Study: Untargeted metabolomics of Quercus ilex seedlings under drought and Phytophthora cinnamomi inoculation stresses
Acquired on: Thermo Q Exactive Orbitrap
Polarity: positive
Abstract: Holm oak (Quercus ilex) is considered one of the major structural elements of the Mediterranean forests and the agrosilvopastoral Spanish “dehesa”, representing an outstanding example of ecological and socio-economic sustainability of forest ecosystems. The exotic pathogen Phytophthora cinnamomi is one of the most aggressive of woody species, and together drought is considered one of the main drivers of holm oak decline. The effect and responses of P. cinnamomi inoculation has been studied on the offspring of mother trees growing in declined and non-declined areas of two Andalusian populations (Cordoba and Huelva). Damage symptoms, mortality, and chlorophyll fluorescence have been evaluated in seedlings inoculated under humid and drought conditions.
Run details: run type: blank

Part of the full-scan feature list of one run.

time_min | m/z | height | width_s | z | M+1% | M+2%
9.14 | 185.0777 | 2.1e5 | 59 | - | - | -
9.15 | 338.2659 | 2.9e5 | 2 | - | - | -
9.15 | 293.2083 | 2.8e5 | 28 | - | - | -
9.15 | 195.0989 | 2.4e5 | 49 | - | - | -
9.15 | 277.1794 | 7.4e5 | 3 | - | - | -
9.16 | 299.1614 | 1.1e6 | 3 | 1 | 20 | -
9.16 | 285.2033 | 3.6e5 | 4 | - | - | -
9.17 | 183.1015 | 2.7e5 | 27 | - | - | -
9.18 | 186.1849 | 2.2e5 | 3 | - | - | -
9.20 | 153.0530 | 2.1e5 | 17 | - | - | -
9.21 | 157.0467 | 2.7e5 | 81 | - | - | -
9.21 | 172.0576 | 2.4e5 | 194 | - | - | -
9.21 | 327.2502 | 2.4e5 | 9 | - | - | -
9.22 | 261.1246 | 9.5e5 | 3 | - | - | -
9.22 | 211.1690 | 2.4e5 | 8 | - | - | -
9.22 | 119.0853 | 1.1e6 | 3 | - | - | -
9.22 | 249.1845 | 9.3e5 | 3 | - | - | -
9.22 | 271.1663 | 4.5e5 | 3 | - | - | -
9.22 | 239.1427 | 4.1e5 | 3 | - | - | -
9.22 | 301.1769 | 3.8e5 | 3 | - | - | -
9.22 | 203.0524 | 2.1e5 | 71 | - | - | -
9.23 | 281.1719 | 1.7e6 | 2 | 1 | 18 | -
9.23 | 259.1900 | 7.7e5 | 2 | - | - | -
9.23 | 273.2055 | 5.5e5 | 2 | - | - | -
9.23 | 212.0525 | 2.3e5 | 2 | - | - | -
9.23 | 365.2768 | 1.8e6 | 3 | 1 | 21 | -
9.23 | 231.1585 | 2.6e5 | 3 | - | - | -
9.24 | 343.2949 | 1.7e6 | 3 | 1 | 23 | -
9.24 | 455.2396 | 9.6e5 | 3 | 1 | 26 | -
9.24 | 371.2762 | 2.5e5 | 9 | - | - | -
9.24 | 185.0777 | 2.3e5 | 15 | - | - | -
9.25 | 237.1819 | 2.5e5 | 27 | - | - | -
9.25 | 241.0288 | 2.1e5 | 56 | - | - | -
9.26 | 183.1740 | 2.6e5 | 29 | - | - | -
9.26 | 229.1403 | 2.1e5 | 3 | - | - | -
9.26 | 219.1739 | 1.1e6 | 5 | 1 | 20 | -
9.26 | 269.2082 | 8.0e5 | 4 | - | - | -
9.26 | 245.1743 | 7.3e5 | 3 | - | - | -
9.27 | 171.1015 | 2.7e5 | 2 | - | - | -
9.27 | 311.2189 | 2.4e5 | 2 | - | - | -
